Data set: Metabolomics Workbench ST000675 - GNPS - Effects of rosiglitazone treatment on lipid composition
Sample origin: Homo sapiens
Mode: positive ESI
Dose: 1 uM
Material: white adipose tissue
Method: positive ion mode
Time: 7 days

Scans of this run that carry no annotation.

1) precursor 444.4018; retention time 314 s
>30%: 185.1182 416.3582 427.3490 427.3861 444.3956
5-30%: 84.0896 97.1061 123.1225 139.1065 165.0865 202.1250 203.1244 297.2463 315.2548 384.3471 385.2289 399.2536 427.3691

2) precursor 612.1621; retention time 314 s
>30%: 223.0670 281.0519 297.0811 355.0661 595.1396 612.1661
5-30%: 207.0349 209.0111

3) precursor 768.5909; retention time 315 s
>30%: 563.4677 733.5616 751.5608 768.5968
5-30%: 227.1318 283.2632 309.2819 439.3474 477.3284 483.3628 495.3112 495.3329 627.5244 733.5970 762.8505
<5%: 439.3374 493.3610 523.3632

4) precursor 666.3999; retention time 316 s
>30%: 621.3097 621.3431 631.4894
5-30%: 293.2114 309.2753 339.2782 367.2410 509.1936 565.2503 649.3232 649.5025 666.3987
<5%: 453.1125 593.2957

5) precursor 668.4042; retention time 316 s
>30%: 595.3188 651.3761 668.3970
5-30%: 159.0870 163.1144 215.1452 253.1228 309.1783 340.2894 493.3821 623.2769 623.3326 633.4733
<5%: 159.0794 175.0153 294.2171 367.2504 539.2509

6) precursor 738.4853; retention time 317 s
>30%: 549.4849 738.4834
5-30%: 721.4818
<5%: 88.1156 597.4542

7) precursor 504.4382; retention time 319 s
>30%: 431.3527 504.4369
5-30%: 74.0997 167.0674
<5%: 149.0188 165.0918

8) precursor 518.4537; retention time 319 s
>30%: 88.1145 518.4567
5-30%: 431.3501
<5%: 167.0699

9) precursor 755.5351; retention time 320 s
>30%: 755.5371
5-30%: 184.0739 185.0792
<5%: 102.1351 283.2661 309.2862 339.2871 339.2993 695.5606 737.4786 738.5311

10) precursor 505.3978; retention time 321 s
>30%: 59.0635
5-30%: 445.3640

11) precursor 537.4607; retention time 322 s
>30%: 59.0631 469.3430
5-30%: 89.1181 281.0475

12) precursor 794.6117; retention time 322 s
>30%: 759.5703 777.5848 794.6015
5-30%: 227.1275 465.3620 477.3158 495.3232 509.3780 523.3480 523.3578 589.4757 777.5196
<5%: 463.3356 479.3268 507.3688 520.3325 521.3526 730.5469

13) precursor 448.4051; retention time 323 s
>30%: 430.3755
5-30%: 149.0229 151.0781 165.0924 166.0938 388.3530 412.3562 431.3968
<5%: 175.1212

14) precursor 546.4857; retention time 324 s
>30%: 100.1137 546.4844
5-30%: 83.0887 429.3589
<5%: 486.3260 528.3568

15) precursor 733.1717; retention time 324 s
>30%: 184.0747 309.2792 733.1722
5-30%: 133.0901 177.1124 185.0769 310.2839 529.4702 653.4742 689.5533 727.5170 727.8215

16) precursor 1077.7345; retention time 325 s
>30%: 1077.7375
5-30%: 283.2683 309.2775 1069.2072
<5%: 284.2707 323.2583 331.1740 371.3151 463.2517 545.4207 564.3508 631.4940 1069.2440 1074.2665

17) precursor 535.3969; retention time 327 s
>30%: 207.1374 535.3988
5-30%: 235.1340 253.1437
<5%: 88.1131 139.0740 153.1257 155.0698 181.0843 189.1249 193.0876 193.1260 211.1324 398.0452 412.0966 440.1253 475.2946 518.2354

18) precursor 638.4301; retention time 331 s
>30%: 621.3087 638.4305
5-30%: 88.1137 453.1219 509.1844 565.2487
<5%: 335.1773

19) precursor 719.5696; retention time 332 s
>30%: 184.0728 309.2788 713.8281
5-30%: 125.0010 135.1129 177.1089 310.2818 310.2967 708.1389 713.4872
<5%: 185.0714 311.2925 327.2017

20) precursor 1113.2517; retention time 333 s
>30%: 1113.2517
5-30%: 309.2791
<5%: 310.2839

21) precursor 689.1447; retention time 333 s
>30%: 309.2782 547.4744 548.4680 683.4803 689.1494
5-30%: 89.0609 133.0858 177.1134 184.0782 331.1698
<5%: 459.3561

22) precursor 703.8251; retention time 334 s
>30%: 184.0720 309.2791 703.8222
5-30%: 698.1390 698.4829
<5%: 310.2841 635.4728 692.7999

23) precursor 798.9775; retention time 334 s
>30%: 483.3674 507.3669 575.5015 745.5977 763.6008
5-30%: 171.1061 227.1265 313.2759 467.3737 489.3572 591.5016 599.4951 727.5835 781.6064
<5%: 263.2374 433.3334 471.3579 781.6255

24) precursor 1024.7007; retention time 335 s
>30%: 1024.7004
5-30%: 309.2765 520.5090 1006.6624 1016.1888
<5%: 133.0853 264.2690 441.3611 502.4964 538.5165 682.5641 844.6124 862.6313 1021.4083

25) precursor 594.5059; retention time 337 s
>30%: 469.3631 489.3917 594.5061
5-30%: 88.1134 429.3746
<5%: 405.3758

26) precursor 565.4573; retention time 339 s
>30%: 489.3948 565.4547
5-30%: 59.0658 380.2217 429.3703 505.4304 509.1817 548.3977
<5%: 133.0825 165.0931 197.1428 383.3638 428.2336 453.1219 478.3834 487.4206 500.1631 520.3722

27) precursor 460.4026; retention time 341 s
>30%: 402.3474 407.3658
5-30%: 59.0637 109.1006 415.2165 425.3758 443.3769 443.4066

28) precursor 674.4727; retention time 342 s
>30%: 309.2790 674.4727
5-30%: 265.2508 547.4291 639.4786 668.7955 669.1290
<5%: 310.2823 371.2287 608.4657 663.1185 668.8246

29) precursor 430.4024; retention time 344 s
>30%: 165.0915 166.0940 385.3437
5-30%: 136.0895 149.0951 163.1119 164.0827 164.1129 177.0919 178.0936 205.1219 206.1290 234.1662 371.2621 402.3449 413.3665
<5%: 219.1368 367.3390

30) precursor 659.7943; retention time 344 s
>30%: 309.2794 659.8036
5-30%: 133.0854 310.2781 388.2585 496.4370 648.4559 654.1301 654.4593
<5%: 509.3635

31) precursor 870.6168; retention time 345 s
>30%: 870.6159
5-30%: 309.2811 445.3593 783.5708 783.5935 862.1063
<5%: 133.0850 184.0760 445.3843 468.3558 486.3794 492.3427 726.5538 757.5948 775.6162 782.5488 783.6279 853.6031

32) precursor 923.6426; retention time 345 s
>30%: 923.6472
5-30%: 283.2628 309.2806 906.6130 915.1396
<5%: 375.2035 494.4065 535.4086 812.5131 888.6705

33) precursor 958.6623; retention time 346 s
>30%: 958.6644
5-30%: 309.2788 950.1478
<5%: 133.0855 419.2311 923.7018 941.6396

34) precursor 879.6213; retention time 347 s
>30%: 879.6116
5-30%: 283.2618 309.2792 871.1016
<5%: 133.0865 177.1122 239.1495 331.1745 415.2522 415.3543 419.2090 485.3604 520.5104 564.3398 819.4780 844.6041 862.6165 868.5213

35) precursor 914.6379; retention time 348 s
>30%: 914.6370
5-30%: 309.2787 906.1234

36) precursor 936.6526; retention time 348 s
>30%: 936.6494
5-30%: 309.2787 928.1366

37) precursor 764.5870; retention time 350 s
>30%: 579.5248
5-30%: 184.0732 577.5175 578.5211 623.5047 706.5365

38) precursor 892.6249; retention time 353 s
>30%: 892.6245
5-30%: 309.2795 884.1106
<5%: 177.1112 615.5292 627.5405 839.6299 857.6176

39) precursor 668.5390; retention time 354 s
>30%: 633.5038
5-30%: 293.2094 341.3098 367.2439 493.3936 651.5127 651.5341
<5%: 551.4346

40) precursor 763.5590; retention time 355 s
>30%: 578.5210
5-30%: 577.5179

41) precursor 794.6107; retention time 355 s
>30%: 184.0737 293.2112 467.3707 521.3456 605.4774
5-30%: 465.3514 495.3349 619.4791 759.5732 777.5887
<5%: 495.4435 611.4045 699.2464 776.6046

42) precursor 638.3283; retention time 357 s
>30%: 621.3087
5-30%: 223.0523 453.1238 509.1870 565.2482 638.3331

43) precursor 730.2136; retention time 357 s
>30%: 184.0741 727.5718
5-30%: 124.9989 185.0772 668.5004 705.5888

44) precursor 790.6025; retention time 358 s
>30%: 732.5527
5-30%: 184.0736 605.5374 649.5181

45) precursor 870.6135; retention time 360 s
>30%: 870.6135
5-30%: 309.2813 862.0957
<5%: 133.0867 177.1145 775.5858 783.5618 835.6127

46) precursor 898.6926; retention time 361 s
>30%: 898.6877
5-30%: 599.4954 803.6028 838.5379
<5%: 309.2719 414.2717 421.2601 493.3768 521.3598 577.5260 601.5087 754.5141 785.6200 827.6157 863.6476 880.6456 881.7739 890.0560

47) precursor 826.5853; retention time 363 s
>30%: 826.5836
5-30%: 309.2793 627.5370 818.0691
<5%: 739.4589

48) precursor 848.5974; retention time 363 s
>30%: 309.2785 848.5984
5-30%: 840.0821
<5%: 184.0713 553.3430 575.5027 717.5956 761.5763 790.5803 799.4978 813.6182 831.6282

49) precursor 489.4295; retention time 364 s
>30%: 429.3735 447.3796
5-30%: 137.0950 149.0952 151.0775 165.0909 169.0866 177.0902 191.1428 373.3030 387.3625 401.3794 403.3907 411.3605
<5%: 131.0863 233.1529

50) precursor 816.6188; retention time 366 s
>30%: 758.5670
5-30%: 184.0731 627.5324 816.6169

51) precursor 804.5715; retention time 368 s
>30%: 309.2789 621.4814 745.4769 796.0661
5-30%: 184.0710 287.1518 353.3017 599.5045 604.5306 631.5681 745.4505 746.5765 758.5429 759.5734 769.5914 783.5815 787.5374 796.0474

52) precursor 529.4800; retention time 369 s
>30%: 494.4293
5-30%: 229.1789 230.1842 257.2113 258.2154 283.2274 284.2314 285.2418 286.2443 311.2592 312.2622 339.2933 340.2936 512.4418
<5%: 469.3699

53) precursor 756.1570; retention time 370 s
>30%: 184.0744 309.2772
5-30%: 464.3518 468.3751 547.4775 696.4690 734.5282 738.6077

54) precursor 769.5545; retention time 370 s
>30%: 184.0739 758.5682
5-30%: 185.0830 309.2758 440.3438 586.4827 597.4822 600.5126 626.5272 628.5319 709.4708 710.4727 721.4846 724.4240 751.5322 761.0446
<5%: 186.0726 721.4526

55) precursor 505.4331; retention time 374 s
>30%: 59.0652 505.4341
5-30%: 151.0831 403.3716 415.3606 429.3725 445.3709
<5%: 165.0935 167.0696 168.0581 389.3102 427.3559

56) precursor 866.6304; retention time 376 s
>30%: 808.5788 866.6347
5-30%: 184.0744

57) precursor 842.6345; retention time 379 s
>30%: 784.5835 842.6328
5-30%: 184.0733

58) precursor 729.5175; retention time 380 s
>30%: 729.5267
5-30%: 184.0727 309.2807 588.5047
<5%: 133.0861 311.2950 323.2643 429.3725 447.2798 468.4170 498.3268 547.4668 664.4352 670.5002 711.5413 711.5901 712.4149 712.5344

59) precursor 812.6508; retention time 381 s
>30%: 184.0740 627.5341
5-30%: 185.0764 341.3063 735.5762
<5%: 186.0770 467.3672 563.4690 601.5176

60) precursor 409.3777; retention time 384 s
>30%: 149.0239 150.0294 392.2907 409.3789
5-30%: 71.0899 107.0877 113.1410 135.1191 167.0362 191.1767 191.1840 280.1615

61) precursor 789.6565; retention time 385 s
>30%: 604.5378
5-30%: 603.5329 730.4872 731.6016

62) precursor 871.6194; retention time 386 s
>30%: 871.6231
5-30%: 309.2837 310.2791 311.3003 576.5059 743.5703 784.5668 811.4808 813.5936
<5%: 184.0701 730.4756 767.4532 784.5914 836.6514 854.6135 863.1218

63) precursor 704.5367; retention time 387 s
>30%: 184.0722 563.5008
5-30%: 185.0794 429.3729

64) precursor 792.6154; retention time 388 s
>30%: 184.0731 607.5556 734.5670
5-30%: 605.5457 606.5507 651.5317
<5%: 526.3292

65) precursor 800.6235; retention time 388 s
>30%: 742.5703
5-30%: 184.0722

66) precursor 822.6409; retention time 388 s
>30%: 184.0725 493.3951 735.5667 787.6060
5-30%: 489.3602 495.4029 505.3506 521.3478 523.3635 531.3831 549.3765 615.4908 633.5046 734.5656 753.6073 769.6005 804.6287 805.6027

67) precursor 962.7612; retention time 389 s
>30%: 962.7502
5-30%: 615.4941 629.4700 891.7039 909.7155 927.7233
<5%: 617.5049 627.4602 631.4963 633.5118 645.4676 647.4905 687.5190 785.5793 787.6166 803.5946 809.6239 827.6317

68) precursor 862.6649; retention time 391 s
>30%: 563.3912 761.5899 862.6695
5-30%: 184.0734 603.5313 760.5836 762.5828 809.6224 827.6247 845.6351
<5%: 219.1734 545.3739 549.4150 565.4067 601.5157 617.5155 845.5442 845.6021

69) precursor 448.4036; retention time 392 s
>30%: 406.3733 431.3857
5-30%: 165.0900 169.0882 405.3710 430.3752
<5%: 402.3859

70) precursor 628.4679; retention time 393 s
>30%: 283.2618 309.2784 593.5132 628.4659
5-30%: 313.2701 355.2885 611.5170 619.9512 619.9641
<5%: 265.2538 313.2886 355.2710 575.5010

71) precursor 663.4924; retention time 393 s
>30%: 309.2777 663.4891

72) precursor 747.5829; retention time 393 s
>30%: 747.5794
5-30%: 184.0732 704.4606
<5%: 164.0068 185.0764 186.0800 227.2025 463.2200 464.2318 491.3315 584.5026 605.4903 606.4806 606.5070 624.4965 703.4586 729.6158

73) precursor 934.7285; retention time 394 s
>30%: 899.6959 934.7257
5-30%: 293.2097 589.4806 605.4798 643.4543 775.5680 881.6814
<5%: 277.2142 491.4059 545.3794 561.3675 587.4669 625.4350 799.6004 863.6725 874.5107 917.6982

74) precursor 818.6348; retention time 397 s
>30%: 760.5807
5-30%: 184.0734
